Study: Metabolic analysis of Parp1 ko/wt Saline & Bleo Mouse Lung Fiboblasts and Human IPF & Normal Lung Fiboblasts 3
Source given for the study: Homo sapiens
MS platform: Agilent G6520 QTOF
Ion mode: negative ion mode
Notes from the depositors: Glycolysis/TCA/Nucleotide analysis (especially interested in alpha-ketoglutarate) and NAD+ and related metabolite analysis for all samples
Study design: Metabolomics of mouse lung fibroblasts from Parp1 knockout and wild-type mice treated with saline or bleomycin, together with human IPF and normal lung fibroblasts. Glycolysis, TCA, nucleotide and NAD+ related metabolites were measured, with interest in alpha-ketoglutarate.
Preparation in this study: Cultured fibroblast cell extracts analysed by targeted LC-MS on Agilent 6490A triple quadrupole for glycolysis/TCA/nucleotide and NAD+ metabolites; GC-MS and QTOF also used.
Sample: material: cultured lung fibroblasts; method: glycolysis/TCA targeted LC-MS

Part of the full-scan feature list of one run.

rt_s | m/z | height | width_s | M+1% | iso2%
728 | 878.944 | 9.7e2 | 12 | - | -
728 | 798.932 | 8.2e2 | 7 | - | -
729 | 492.988 | 3.1e3 | 72 | 18 | -
729 | 526.902 | 1.4e3 | 15 | - | -
729 | 307.026 | 8.8e2 | 22 | - | -
729 | 235.179 | 8.3e2 | 16 | - | -
729 | 445.987 | 7.8e2 | 21 | - | -
730 | 468.944 | 2.1e3 | 80 | - | -
730 | 1031.013 | 1.5e3 | 518 | - | -
730 | 334.125 | 1.2e3 | 17 | - | -
730 | 750.924 | 1.0e3 | 11 | - | -
731 | 263.012 | 3.2e3 | 75 | - | -
731 | 807.987 | 2.2e3 | 35 | - | -
731 | 261.059 | 2.0e3 | 21 | - | -
731 | 967.998 | 1.5e3 | 96 | - | -
731 | 939.993 | 1.2e3 | 19 | - | -
731 | 504.964 | 1.0e3 | 16 | - | -
731 | 59.084 | 1.0e3 | 81 | - | -
731 | 774.922 | 8.4e2 | 11 | - | -
731 | 609.979 | 8.2e2 | 8 | - | -
731 | 470.947 | 8.1e2 | 9 | - | -
731 | 253.214 | 7.9e2 | 10 | - | -
731 | 1011.022 | 7.9e2 | 32 | - | -
732 | 820.984 | 1.2e3 | 4 | - | -
732 | 179.054 | 1.0e3 | 31 | - | -
732 | 131.084 | 7.3e2 | 25 | - | -
732 | 291.008 | 7.2e2 | 23 | - | -
733 | 386.941 | 2.5e3 | 91 | - | -
733 | 402.976 | 2.5e3 | 94 | - | -
733 | 444.901 | 9.1e2 | 45 | - | -
733 | 754.929 | 8.0e2 | 5 | - | -
733 | 262.065 | 7.8e2 | 12 | - | -
733 | 298.924 | 7.7e2 | 44 | - | -
734 | 263.053 | 2.3e3 | 5 | - | -
734 | 285.100 | 1.9e3 | 54 | - | -
735 | 509.020 | 2.4e3 | 60 | - | -
735 | 590.941 | 1.1e3 | 54 | - | -
735 | 208.070 | 8.4e2 | 43 | - | -
735 | 192.069 | 7.6e2 | 49 | - | -
736 | 255.106 | 1.5e3 | 36 | - | -
736 | 690.900 | 1.4e3 | 12 | - | -
736 | 334.129 | 1.0e3 | 23 | - | -
736 | 239.101 | 9.8e2 | 14 | - | -
736 | 680.949 | 8.4e2 | 27 | - | -
736 | 1080.008 | 7.8e2 | 177 | - | -
737 | 249.037 | 1.3e3 | 45 | - | -
737 | 422.985 | 9.6e2 | 7 | - | -
737 | 591.016 | 9.0e2 | 37 | - | -
738 | 446.977 | 1.7e3 | 27 | - | -
738 | 281.066 | 9.4e2 | 12 | - | -
738 | 307.023 | 7.3e2 | 9 | - | -
739 | 419.068 | 1.9e3 | 9 | - | -
739 | 217.117 | 1.1e3 | 23 | - | -
739 | 666.922 | 1.0e3 | 11 | - | -
740 | 468.108 | 2.7e3 | 47 | - | -
740 | 256.932 | 1.0e3 | 25 | - | -
740 | 231.061 | 8.1e2 | 10 | - | -
741 | 984.004 | 1.1e3 | 18 | - | -
742 | 173.104 | 2.5e3 | 75 | - | -
742 | 263.051 | 2.2e3 | 14 | - | -
742 | 608.903 | 1.2e3 | 16 | - | -
742 | 307.031 | 8.3e2 | 7 | - | -
742 | 692.948 | 8.1e2 | 6 | - | -
742 | 235.182 | 7.6e2 | 17 | - | -
743 | 340.985 | 1.1e3 | 14 | - | -
743 | 131.081 | 9.1e2 | 19 | - | -
743 | 257.045 | 8.8e2 | 16 | - | -
743 | 832.902 | 7.5e2 | 9 | - | -
744 | 533.090 | 2.5e3 | 25 | - | -
744 | 127.001 | 2.1e3 | 76 | - | -
744 | 470.942 | 8.4e2 | 58 | - | -
744 | 754.935 | 7.8e2 | 10 | - | -
745 | 299.020 | 9.5e2 | 17 | - | -
745 | 978.975 | 8.0e2 | 32 | - | -
746 | 526.901 | 1.2e3 | 32 | - | -
746 | 143.107 | 1.0e3 | 25 | - | -
746 | 552.943 | 8.7e2 | 34 | - | -
746 | 378.934 | 8.6e2 | 16 | - | -
746 | 281.060 | 7.9e2 | 7 | - | -
747 | 470.101 | 1.4e3 | 35 | - | -
747 | 241.217 | 1.2e3 | 27 | - | -
747 | 426.935 | 7.5e2 | 9 | - | -
749 | 502.935 | 1.1e3 | 17 | - | -
749 | 337.233 | 8.3e2 | 42 | - | -
749 | 177.039 | 7.3e2 | 7 | - | -
750 | 362.897 | 1.1e3 | 34 | - | -
750 | 450.981 | 9.9e2 | 20 | - | -
750 | 344.932 | 9.8e2 | 31 | - | -
750 | 171.136 | 8.8e2 | 10 | - | -
751 | 192.987 | 1.7e3 | 32 | - | -
751 | 484.978 | 1.3e3 | 35 | - | -
751 | 368.972 | 1.1e3 | 22 | - | -
751 | 235.179 | 8.5e2 | 19 | - | -
751 | 231.058 | 8.1e2 | 5 | - | -
754 | 247.039 | 2.0e3 | 14 | - | -
754 | 484.986 | 1.4e3 | 11 | - | -
754 | 378.939 | 8.5e2 | 12 | - | -
754 | 226.015 | 7.7e2 | 7 | - | -
755 | 174.042 | 7.7e2 | 31 | - | -
756 | 422.991 | 8.1e2 | 11 | - | -
757 | 328.983 | 3.3e3 | 114 | - | -
757 | 426.934 | 1.0e3 | 7 | - | -
758 | 253.216 | 9.3e2 | 50 | - | -
759 | 256.927 | 7.3e2 | 6 | - | -
760 | 203.103 | 3.2e3 | 16 | - | -
760 | 508.938 | 1.1e3 | 31 | - | -
760 | 389.084 | 7.5e2 | 8 | - | -
761 | 304.938 | 2.2e3 | 114 | - | -
761 | 307.084 | 1.4e3 | 14 | - | -
761 | 306.938 | 9.0e2 | 41 | - | -
761 | 283.044 | 8.2e2 | 7 | - | -
761 | 224.932 | 7.5e2 | 29 | - | -
762 | 362.900 | 1.1e3 | 15 | - | -
762 | 340.991 | 1.1e3 | 14 | - | -
762 | 241.215 | 9.1e2 | 7 | - | -
762 | 715.029 | 7.3e2 | 15 | - | -
763 | 418.066 | 7.8e2 | 70 | - | -
765 | 261.058 | 1.8e3 | 34 | - | -
765 | 284.266 | 1.2e3 | 98 | - | -
765 | 368.974 | 9.7e2 | 17 | - | -
765 | 527.054 | 7.9e2 | 11 | - | -
766 | 409.048 | 1.2e3 | 19 | - | -
766 | 368.976 | 1.1e3 | 51 | - | -
767 | 656.982 | 1.4e3 | 5 | - | -
767 | 152.938 | 9.8e2 | 56 | - | -
767 | 608.901 | 9.5e2 | 8 | - | -
767 | 364.896 | 7.5e2 | 16 | - | -
767 | 286.973 | 7.4e2 | 28 | - | -
768 | 327.045 | 3.6e3 | 17 | - | -
768 | 419.063 | 2.9e3 | 62 | 23 | -
768 | 256.931 | 8.8e2 | 21 | - | -
769 | 409.051 | 1.8e3 | 12 | - | -
769 | 280.894 | 9.0e2 | 83 | - | -
770 | 303.002 | 2.0e3 | 14 | - | -
770 | 258.986 | 7.5e2 | 5 | - | -
771 | 509.023 | 1.3e3 | 7 | - | -
771 | 388.940 | 1.0e3 | 49 | - | -
772 | 172.957 | 1.8e3 | 28 | - | -
773 | 446.976 | 8.9e2 | 12 | - | -
774 | 179.055 | 1.7e3 | 13 | - | -
774 | 983.994 | 1.2e3 | 12 | - | -
774 | 491.051 | 9.2e2 | 14 | - | -
774 | 978.974 | 7.4e2 | 54 | - | -
775 | 984.008 | 1.4e3 | 28 | - | -
776 | 263.052 | 1.4e3 | 28 | - | -
776 | 420.933 | 8.6e2 | 19 | - | -
776 | 225.083 | 7.7e2 | 6 | - | -
777 | 363.067 | 1.1e3 | 24 | - | -
777 | 362.899 | 8.8e2 | 11 | - | -
778 | 1063.013 | 8.0e2 | 23 | - | -
779 | 608.979 | 9.9e2 | 5 | - | -
780 | 306.024 | 1.2e3 | 9 | - | -
781 | 152.940 | 9.8e2 | 8 | - | -
782 | 286.060 | 2.1e3 | 19 | - | -
782 | 391.068 | 1.6e3 | 27 | - | -
782 | 249.034 | 1.2e3 | 27 | - | -
782 | 378.102 | 1.1e3 | 15 | - | -
782 | 446.980 | 8.0e2 | 6 | - | -
783 | 436.077 | 1.2e3 | 20 | - | -
783 | 509.018 | 9.8e2 | 17 | - | -
783 | 378.240 | 9.7e2 | 15 | - | -
783 | 303.000 | 8.3e2 | 4 | - | -
783 | 368.059 | 7.3e2 | 24 | - | -
783 | 502.932 | 7.2e2 | 11 | - | -
784 | 450.978 | 9.6e2 | 25 | - | -
785 | 550.947 | 1.2e3 | 17 | - | -
786 | 959.980 | 1.6e3 | 99 | - | -
786 | 446.974 | 7.7e2 | 9 | - | -
787 | 322.967 | 9.1e2 | 12 | - | -
788 | 362.897 | 9.8e2 | 13 | - | -
788 | 280.897 | 8.6e2 | 18 | - | -
788 | 121.032 | 7.5e2 | 28 | - | -
790 | 344.932 | 7.8e2 | 8 | - | -
790 | 253.214 | 7.3e2 | 6 | - | -
791 | 390.099 | 1.8e3 | 16 | - | -
792 | 229.997 | 1.8e3 | 22 | - | -
792 | 144.002 | 1.5e3 | 26 | - | -
792 | 306.021 | 8.5e2 | 8 | - | -
793 | 83.013 | 1.0e3 | 15 | - | -
794 | 368.974 | 9.8e2 | 40 | - | -
795 | 177.029 | 1.9e3 | 5 | - | -
795 | 172.959 | 1.1e3 | 13 | - | -
795 | 73.029 | 9.6e2 | 10 | - | -
795 | 262.930 | 9.5e2 | 17 | - | -
796 | 337.012 | 1.9e3 | 12 | - | -
796 | 204.969 | 1.3e3 | 42 | - | -
796 | 984.013 | 1.1e3 | 14 | - | -
796 | 256.849 | 9.3e2 | 11 | - | -
797 | 347.022 | 1.8e3 | 18 | - | -
797 | 233.025 | 1.6e3 | 13 | - | -
797 | 241.217 | 1.2e3 | 40 | - | -
797 | 299.014 | 7.8e2 | 9 | - | -
798 | 190.035 | 2.9e3 | 21 | - | -
798 | 232.983 | 2.1e3 | 17 | - | -
798 | 256.236 | 1.9e3 | 145 | - | -
798 | 102.019 | 1.7e3 | 16 | - | -
798 | 130.086 | 9.8e2 | 114 | - | -
798 | 101.022 | 8.1e2 | 15 | - | -
799 | 145.013 | 3.1e3 | 25 | - | -
799 | 255.010 | 2.3e3 | 19 | - | -
799 | 147.030 | 1.8e3 | 20 | - | -
799 | 197.005 | 1.1e3 | 14 | - | -
799 | 234.982 | 1.1e3 | 14 | - | -
799 | 198.891 | 8.5e2 | 21 | - | -
799 | 344.928 | 7.3e2 | 7 | - | -
800 | 85.029 | 2.5e3 | 19 | - | -
800 | 258.986 | 1.0e3 | 30 | - | -
800 | 361.008 | 9.7e2 | 18 | - | -
800 | 276.945 | 8.4e2 | 8 | - | -
801 | 257.032 | 1.2e3 | 14 | - | -
801 | 198.893 | 1.0e3 | 19 | - | -
801 | 194.989 | 8.0e2 | 11 | - | -
801 | 157.011 | 7.6e2 | 7 | - | -
801 | 349.038 | 7.3e2 | 14 | - | -
803 | 337.008 | 1.4e3 | 9 | - | -
803 | 71.014 | 1.0e3 | 19 | - | -
804 | 253.218 | 8.7e2 | 28 | - | -
804 | 325.042 | 8.0e2 | 11 | - | -
806 | 241.215 | 1.1e3 | 13 | - | -
806 | 262.934 | 9.0e2 | 8 | - | -
807 | 273.038 | 1.5e3 | 15 | - | -
807 | 154.941 | 9.6e2 | 13 | - | -
807 | 427.012 | 9.2e2 | 6 | - | -
808 | 983.999 | 1.1e3 | 17 | - | -
808 | 352.859 | 8.7e2 | 16 | - | -
808 | 747.496 | 8.2e2 | 46 | - | -
809 | 116.034 | 1.1e3 | 9 | - | -
810 | 325.092 | 1.3e3 | 16 | - | -
810 | 246.894 | 1.1e3 | 17 | - | -
810 | 286.971 | 1.0e3 | 24 | - | -
811 | 143.107 | 1.1e3 | 99 | - | -
811 | 263.050 | 8.5e2 | 14 | - | -
812 | 406.094 | 1.6e3 | 13 | 22 | -
812 | 299.004 | 1.1e3 | 10 | - | -
812 | 304.855 | 1.0e3 | 48 | - | -
812 | 344.930 | 8.2e2 | 10 | - | -
812 | 229.998 | 8.1e2 | 10 | - | -
812 | 279.229 | 8.0e2 | 13 | - | -
813 | 222.936 | 1.6e3 | 130 | - | -
814 | 281.247 | 1.7e3 | 75 | - | -
814 | 382.051 | 1.5e3 | 15 | - | -
814 | 246.897 | 1.1e3 | 45 | - | -
815 | 722.484 | 1.2e3 | 41 | - | -
817 | 227.095 | 1.4e3 | 14 | - | -
818 | 719.464 | 2.5e3 | 33 | 51 | -
818 | 386.939 | 8.3e2 | 19 | - | -
818 | 306.855 | 7.7e2 | 8 | - | -
819 | 721.478 | 2.5e3 | 29 | - | -
819 | 438.076 | 1.5e3 | 34 | - | -
819 | 188.939 | 1.2e3 | 61 | - | -
819 | 267.075 | 9.3e2 | 16 | - | -
820 | 419.062 | 1.9e3 | 37 | - | -
820 | 258.847 | 1.1e3 | 58 | - | -
820 | 121.031 | 8.4e2 | 23 | - | -
820 | 285.098 | 8.3e2 | 12 | - | -
820 | 171.101 | 7.3e2 | 45 | - | -
821 | 364.809 | 7.4e2 | 6 | - | -
822 | 145.097 | 3.4e3 | 52 | - | -
822 | 203.054 | 8.1e2 | 18 | - | -
823 | 723.495 | 2.9e3 | 45 | 48 | -
823 | 455.083 | 1.3e3 | 31 | - | -
824 | 116.071 | 8.4e2 | 31 | - | -
827 | 967.992 | 1.3e3 | 4 | - | -
827 | 193.044 | 1.2e3 | 15 | - | -
827 | 238.885 | 1.1e3 | 37 | - | -
828 | 154.942 | 1.3e3 | 23 | - | -
828 | 856.981 | 7.4e2 | 58 | - | -
829 | 241.214 | 1.2e3 | 12 | - | -
829 | 200.888 | 9.0e2 | 39 | - | -
830 | 436.077 | 2.8e3 | 26 | - | -
830 | 333.058 | 2.0e3 | 17 | - | -
830 | 227.098 | 1.0e3 | 13 | - | -
830 | 176.036 | 7.5e2 | 9 | - | -
831 | 698.482 | 8.2e2 | 32 | - | -
831 | 203.056 | 8.1e2 | 13 | - | -
832 | 152.938 | 2.0e3 | 54 | - | -
832 | 363.072 | 1.8e3 | 27 | - | -
832 | 256.851 | 1.1e3 | 55 | - | -
832 | 595.137 | 7.4e2 | 16 | - | -
833 | 94.980 | 7.7e2 | 24 | - | -
834 | 697.477 | 1.7e3 | 36 | - | -
834 | 198.966 | 1.0e3 | 23 | - | -
837 | 280.972 | 7.8e2 | 24 | - | -
837 | 147.046 | 7.6e2 | 15 | - | -
838 | 363.069 | 1.4e3 | 12 | - | -
839 | 204.004 | 1.5e3 | 14 | - | -
839 | 225.990 | 1.2e3 | 9 | - | -
839 | 452.096 | 7.8e2 | 17 | - | -
840 | 172.957 | 1.8e3 | 56 | - | -
840 | 699.493 | 1.7e3 | 45 | - | -
840 | 198.891 | 1.5e3 | 24 | - | -
840 | 984.005 | 1.2e3 | 57 | - | -
840 | 225.994 | 1.1e3 | 14 | - | -
841 | 168.027 | 2.5e3 | 16 | - | -
841 | 154.944 | 1.3e3 | 12 | - | -
841 | 469.097 | 1.1e3 | 38 | - | -
841 | 247.035 | 9.4e2 | 16 | - | -
841 | 725.514 | 7.9e2 | 29 | - | -
841 | 250.031 | 7.6e2 | 6 | - | -
842 | 241.217 | 1.3e3 | 87 | - | -
842 | 121.032 | 8.0e2 | 22 | - | -
842 | 173.103 | 7.6e2 | 22 | - | -
843 | 135.029 | 1.2e3 | 10 | - | -
843 | 238.882 | 9.1e2 | 16 | - | -
843 | 693.451 | 8.3e2 | 16 | - | -
844 | 393.084 | 1.2e3 | 14 | - | -
844 | 171.137 | 7.5e2 | 22 | - | -
844 | 232.922 | 7.4e2 | 23 | - | -
845 | 700.498 | 8.0e2 | 50 | - | -
846 | 671.461 | 3.1e3 | 10 | - | -
846 | 253.216 | 9.0e2 | 44 | - | -
848 | 111.016 | 1.6e3 | 14 | - | -
848 | 453.104 | 1.1e3 | 12 | - | -
848 | 261.060 | 1.0e3 | 7 | - | -
848 | 387.019 | 8.8e2 | 10 | - | -
848 | 134.895 | 8.5e2 | 9 | - | -
850 | 317.933 | 8.3e2 | 6 | - | -
851 | 269.928 | 1.8e3 | 13 | - | -
851 | 251.968 | 9.7e2 | 8 | - | -
851 | 446.927 | 8.9e2 | 14 | - | -
852 | 259.975 | 1.2e3 | 9 | - | -
852 | 327.887 | 7.7e2 | 10 | - | -
853 | 271.925 | 1.3e3 | 10 | - | -
853 | 271.975 | 9.2e2 | 7 | - | -
853 | 581.957 | 8.1e2 | 34 | - | -
854 | 388.971 | 2.9e3 | 14 | - | -
854 | 194.004 | 1.7e3 | 17 | - | -
854 | 446.932 | 1.1e3 | 9 | - | -
854 | 247.947 | 9.6e2 | 14 | - | -
855 | 565.971 | 1.4e3 | 11 | - | -
855 | 543.988 | 1.3e3 | 14 | - | -
856 | 213.967 | 2.8e3 | 17 | - | -
856 | 390.966 | 1.4e3 | 12 | - | -
856 | 134.894 | 7.7e2 | 17 | - | -
856 | 271.980 | 7.5e2 | 13 | - | -
857 | 303.023 | 1.9e3 | 12 | - | -
857 | 502.003 | 1.1e3 | 10 | - | -
857 | 480.024 | 7.5e2 | 12 | - | -
858 | 641.049 | 3.3e3 | 11 | - | -
858 | 663.032 | 3.0e3 | 10 | - | -
858 | 346.997 | 2.8e3 | 13 | - | -
858 | 508.012 | 2.7e3 | 11 | 25 | -
858 | 840.034 | 1.3e3 | 9 | - | -
858 | 325.004 | 1.2e3 | 15 | - | -
859 | 191.986 | 3.4e3 | 18 | - | -
859 | 71.014 | 2.7e3 | 16 | - | -
859 | 124.013 | 1.4e3 | 11 | - | -
859 | 818.051 | 1.0e3 | 11 | - | -
860 | 685.015 | 1.2e3 | 11 | - | -
860 | 679.006 | 8.2e2 | 9 | - | -
861 | 300.058 | 9.7e2 | 10 | - | -
861 | 778.482 | 9.3e2 | 19 | 55 | -
862 | 310.033 | 1.9e3 | 13 | - | -
862 | 322.040 | 1.6e3 | 13 | - | -
862 | 642.113 | 1.5e3 | 7 | - | -
862 | 115.075 | 1.0e3 | 22 | - | -
863 | 677.047 | 1.2e3 | 8 | - | -
863 | 800.467 | 1.0e3 | 15 | - | -
863 | 171.136 | 7.4e2 | 12 | - | -
864 | 620.134 | 1.1e3 | 11 | - | -
865 | 500.046 | 3.2e3 | 8 | 22 | -
865 | 478.065 | 1.9e3 | 8 | - | -
865 | 674.482 | 1.8e3 | 55 | - | -
865 | 402.985 | 1.3e3 | 10 | - | -
865 | 487.096 | 1.1e3 | 10 | - | -
865 | 339.022 | 1.1e3 | 4 | - | -
865 | 655.067 | 9.7e2 | 7 | - | -
866 | 456.083 | 1.9e3 | 8 | - | -
866 | 522.029 | 1.4e3 | 9 | - | -
866 | 523.070 | 1.0e3 | 14 | - | -
867 | 361.006 | 1.3e3 | 5 | - | -
867 | 317.039 | 1.3e3 | 10 | - | -
867 | 362.051 | 1.0e3 | 14 | - | -
867 | 691.065 | 7.9e2 | 8 | - | -
868 | 492.079 | 2.1e3 | 10 | 22 | -
868 | 362.048 | 1.1e3 | 9 | - | -
869 | 190.050 | 2.4e3 | 10 | - | -
869 | 536.044 | 1.7e3 | 11 | 24 | -
869 | 418.992 | 1.0e3 | 6 | - | -
869 | 116.070 | 8.6e2 | 11 | - | -
870 | 705.079 | 1.1e3 | 10 | - | -
870 | 656.133 | 9.1e2 | 13 | - | -
871 | 250.029 | 3.3e3 | 23 | - | -
871 | 281.249 | 1.1e3 | 6 | - | -
872 | 634.150 | 1.0e3 | 13 | - | -
873 | 958.511 | 1.5e3 | 54 | - | -
873 | 741.075 | 1.3e3 | 10 | - | -
873 | 544.052 | 1.1e3 | 15 | - | -
873 | 339.060 | 1.0e3 | 12 | - | -
873 | 814.482 | 9.6e2 | 22 | 47 | -
873 | 115.075 | 9.2e2 | 17 | - | -
873 | 337.231 | 8.0e2 | 19 | - | -
873 | 856.979 | 7.9e2 | 50 | - | -
873 | 121.029 | 7.3e2 | 10 | - | -
874 | 550.059 | 3.0e3 | 14 | - | -
875 | 331.052 | 2.7e3 | 14 | - | -
875 | 506.094 | 1.7e3 | 10 | - | -
875 | 643.433 | 1.1e3 | 31 | - | -
876 | 129.035 | 3.5e3 | 19 | - | -
876 | 417.001 | 2.2e3 | 22 | - | -
